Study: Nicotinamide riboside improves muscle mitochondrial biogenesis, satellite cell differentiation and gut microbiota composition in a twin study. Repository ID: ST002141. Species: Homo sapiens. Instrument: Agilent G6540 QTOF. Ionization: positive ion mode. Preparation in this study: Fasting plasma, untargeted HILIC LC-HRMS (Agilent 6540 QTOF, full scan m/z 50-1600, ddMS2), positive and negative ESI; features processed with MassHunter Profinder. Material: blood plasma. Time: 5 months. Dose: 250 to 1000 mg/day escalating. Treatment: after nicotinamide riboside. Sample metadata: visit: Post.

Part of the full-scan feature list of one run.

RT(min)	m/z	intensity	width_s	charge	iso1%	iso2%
0.94	466.248	1.4e3	4	2	45	-
0.94	771.631	1.3e3	6	1	57	-
0.94	453.344	9.1e2	4	-	-	-
0.94	243.135	8.8e2	13	-	-	-
0.94	378.324	8.6e2	15	-	-	-
0.94	827.666	7.5e2	4	-	-	-
0.94	210.160	6.0e2	23	-	-	-
0.94	290.106	5.7e2	5	-	-	-
0.94	195.185	5.4e2	12	-	-	-
0.94	259.171	5.0e2	2	-	-	-
0.95	172.134	2.3e3	3	-	-	-
0.95	833.652	1.2e3	6	-	-	-
0.95	451.391	8.2e2	4	-	-	-
0.95	262.253	7.1e2	24	-	-	-
0.95	122.081	7.0e2	9	-	-	-
0.95	430.316	6.6e2	3	-	-	-
0.95	59.060	5.5e2	6	-	-	-
0.95	166.122	5.3e2	5	-	-	-
0.95	710.207	5.3e2	16	-	-	-
0.95	422.349	5.2e2	8	-	-	-
0.95	272.233	4.2e2	6	-	-	-
0.96	326.196	2.2e3	3	-	-	-
0.96	678.560	1.1e3	2	-	-	-
0.96	451.167	8.4e2	5	-	-	-
0.96	741.588	6.7e2	3	-	-	-
0.96	237.231	6.1e2	5	-	-	-
0.96	251.128	6.1e2	4	-	-	-
0.96	185.090	4.7e2	6	-	-	-
0.96	801.664	3.9e2	5	-	-	-
0.97	781.623	2.3e3	7	-	-	-
0.97	512.415	2.1e3	155	-	-	-
0.97	105.954	1.8e3	6	-	-	-
0.97	384.348	1.6e3	16	-	-	-
0.97	753.587	1.5e3	5	1	54	-
0.97	743.601	1.5e3	6	-	-	-
0.97	658.510	1.1e3	41	1	34	-
0.97	428.335	1.0e3	4	1	29	-
0.97	745.613	9.5e2	7	-	-	-
0.97	157.135	7.9e2	4	-	-	-
0.97	229.200	7.0e2	16	-	-	-
0.97	172.098	5.7e2	13	-	-	-
0.98	449.215	2.3e3	3	1	25	43
0.98	751.573	1.8e3	4	1	61	-
0.98	336.318	1.3e3	35	-	-	-
0.98	337.142	9.0e2	15	-	-	-
0.98	139.050	5.5e2	4	-	-	-
0.98	128.072	5.2e2	6	-	-	-
0.98	347.316	4.9e2	4	-	-	-
0.98	354.338	3.8e2	7	-	-	-
0.99	226.181	1.6e3	17	-	-	-
0.99	425.368	1.1e3	15	-	-	-
0.99	363.311	9.2e2	31	-	-	-
0.99	565.567	9.0e2	8	-	-	-
0.99	312.161	8.3e2	6	-	-	-
0.99	473.196	7.5e2	2	-	-	-
0.99	538.539	5.9e2	15	-	-	-
0.99	346.132	5.1e2	5	-	-	-
0.99	308.185	4.9e2	5	-	-	-
0.99	749.555	4.7e2	5	-	-	-
0.99	154.086	4.7e2	5	-	-	-
1.00	241.094	2.3e3	2	-	-	-
1.00	244.191	1.8e3	18	-	-	-
1.00	138.092	5.9e2	4	-	-	-
1.00	100.112	5.1e2	2	-	-	-
1.01	723.542	2.1e3	7	1	46	-
1.01	522.378	1.2e3	3	-	-	-
1.01	344.294	1.2e3	4	-	-	-
1.01	497.424	7.5e2	32	-	-	-
1.01	590.455	7.3e2	2	-	-	-
1.01	195.146	6.3e2	5	-	-	-
1.01	111.091	5.8e2	4	-	-	-
1.01	171.149	5.6e2	12	-	-	-
1.01	229.198	5.5e2	21	-	-	-
1.01	148.111	5.3e2	4	-	-	-
1.02	739.516	1.4e3	6	1	43	-
1.02	125.000	1.0e3	10	-	-	-
1.02	1432.155	9.9e2	4	1	91	66
1.02	1461.138	7.9e2	6	1	66	-
1.02	173.165	7.2e2	4	-	-	-
1.02	828.435	6.8e2	9	1	69	69
1.02	1430.139	5.6e2	3	-	-	-
1.02	199.180	4.6e2	5	-	-	-
1.02	396.330	4.5e2	2	-	-	-
1.02	244.264	4.5e2	4	-	-	-
1.03	1402.111	8.1e2	5	-	-	-
1.03	391.342	7.1e2	30	-	-	-
1.03	793.466	6.4e2	4	1	76	-
1.03	779.540	5.6e2	5	-	-	-
1.03	672.524	5.5e2	23	-	-	-
1.03	1487.159	3.9e2	4	-	-	-
1.04	699.544	1.9e3	7	1	55	-
1.04	374.290	5.5e2	6	-	-	-
1.04	792.460	5.4e2	9	-	-	-
1.04	422.344	5.3e2	7	-	-	-
1.04	803.497	4.4e2	3	-	-	-
1.04	591.454	4.1e2	3	-	-	-
1.05	779.532	8.8e2	4	-	-	-
1.05	227.130	7.0e2	6	-	-	-
1.05	102.066	5.6e2	3	-	-	-
1.05	713.553	4.1e2	4	-	-	-
1.05	826.425	3.9e2	6	-	-	-
1.06	114.055	1.2e3	13	-	-	-
1.06	283.176	1.0e3	7	-	-	-
1.06	394.209	7.2e2	4	-	-	-
1.06	208.170	4.5e2	14	-	-	-
1.06	407.339	4.1e2	3	-	-	-
1.06	1392.122	4.0e2	3	1	129	-
1.07	418.207	2.2e3	4	1	34	-
1.07	687.544	1.8e3	7	1	59	-
1.07	753.518	4.7e2	4	-	-	-
1.07	223.218	4.2e2	8	-	-	-
1.08	1376.096	7.3e2	4	1	96	-
1.08	812.612	6.7e2	16	-	-	-
1.08	273.218	6.7e2	5	-	-	-
1.08	408.327	6.4e2	5	-	-	-
1.08	113.107	6.0e2	3	-	-	-
1.08	64.016	5.7e2	13	-	-	-
1.08	251.103	4.9e2	3	-	-	-
1.08	803.662	4.4e2	4	-	-	-
1.09	248.169	2.3e3	3	-	-	-
1.09	382.259	1.9e3	3	1	32	-
1.09	131.063	1.7e3	2	-	-	-
1.09	370.248	9.1e2	3	-	-	-
1.09	713.499	8.9e2	6	1	41	-
1.09	206.190	6.0e2	5	-	-	-
1.09	344.280	6.0e2	5	-	-	-
1.09	708.496	5.7e2	14	-	-	-
1.09	829.678	4.5e2	9	-	-	-
1.09	562.423	4.5e2	5	-	-	-
1.09	251.185	4.4e2	12	-	-	-
1.10	199.129	1.0e3	12	-	-	-
1.10	199.082	7.6e2	7	-	-	-
1.10	659.513	7.1e2	6	-	-	-
1.10	282.280	7.1e2	18	-	-	-
1.10	298.199	5.3e2	4	-	-	-
1.10	498.405	5.1e2	10	-	-	-
1.10	197.128	4.9e2	5	-	-	-
1.10	133.076	4.8e2	4	-	-	-
1.10	649.446	4.3e2	4	-	-	-
1.10	601.470	4.2e2	19	-	-	-
1.11	697.526	1.2e3	5	-	-	-
1.11	162.128	9.8e2	3	-	-	-
1.11	695.509	5.1e2	4	-	-	-
1.11	800.409	5.1e2	3	-	-	-
1.11	584.267	4.2e2	4	-	-	-
1.12	472.304	1.0e3	4	-	-	-
1.12	488.277	9.7e2	3	-	-	-
1.12	351.329	8.4e2	16	-	-	-
1.12	283.240	7.1e2	7	-	-	-
1.12	407.330	6.3e2	3	-	-	-
1.12	243.134	6.3e2	16	-	-	-
1.12	185.165	5.1e2	10	-	-	-
1.13	391.284	8.0e2	13	-	-	-
1.13	398.374	7.3e2	9	-	-	-
1.13	680.513	4.8e2	9	-	-	-
1.14	408.368	2.4e3	43	-	-	-
1.14	164.103	1.5e3	3	-	-	-
1.14	537.536	1.0e3	16	-	-	-
1.14	200.165	5.3e2	13	-	-	-
1.14	198.159	4.0e2	4	-	-	-
1.15	381.312	8.1e2	7	-	-	-
1.15	633.501	5.2e2	4	-	-	-
1.15	328.246	4.4e2	5	-	-	-
1.15	119.088	4.3e2	7	-	-	-
1.15	422.349	4.2e2	3	-	-	-
1.16	626.301	9.2e2	5	-	-	-
1.16	74.096	8.1e2	4	-	-	-
1.16	234.221	5.6e2	15	-	-	-
1.16	325.200	4.4e2	5	-	-	-
1.16	358.093	4.4e2	9	-	-	-
1.16	167.153	4.2e2	10	-	-	-
1.16	238.192	4.0e2	6	-	-	-
1.17	297.252	1.0e3	2	-	-	-
1.17	239.149	9.2e2	11	-	-	-
1.17	174.149	8.3e2	3	-	-	-
1.17	316.320	7.3e2	20	-	-	-
1.17	328.214	6.8e2	6	-	-	-
1.17	195.148	5.6e2	5	-	-	-
1.17	237.230	5.0e2	7	-	-	-
1.17	757.551	4.1e2	7	-	-	-
1.17	538.535	3.9e2	13	-	-	-
1.18	378.325	7.0e2	10	-	-	-
1.18	237.233	6.4e2	24	-	-	-
1.18	335.161	5.7e2	2	-	-	-
1.18	528.429	4.6e2	5	-	-	-
1.19	350.326	2.2e3	19	-	-	-
1.19	619.480	1.6e3	5	1	45	-
1.19	356.244	1.5e3	4	-	-	-
1.19	538.387	1.2e3	4	-	-	-
1.19	346.259	1.2e3	5	-	-	-
1.19	100.112	1.1e3	4	-	-	-
1.19	203.063	7.2e2	9	-	-	-
1.19	515.412	6.9e2	15	-	-	-
1.19	365.345	5.8e2	34	-	-	-
1.19	153.138	4.6e2	11	-	-	-
1.19	181.169	4.5e2	13	-	-	-
1.19	472.373	4.2e2	10	-	-	-
1.20	151.096	2.0e3	17	-	-	-
1.20	606.450	1.2e3	4	-	-	-
1.20	243.288	9.8e2	37	-	-	-
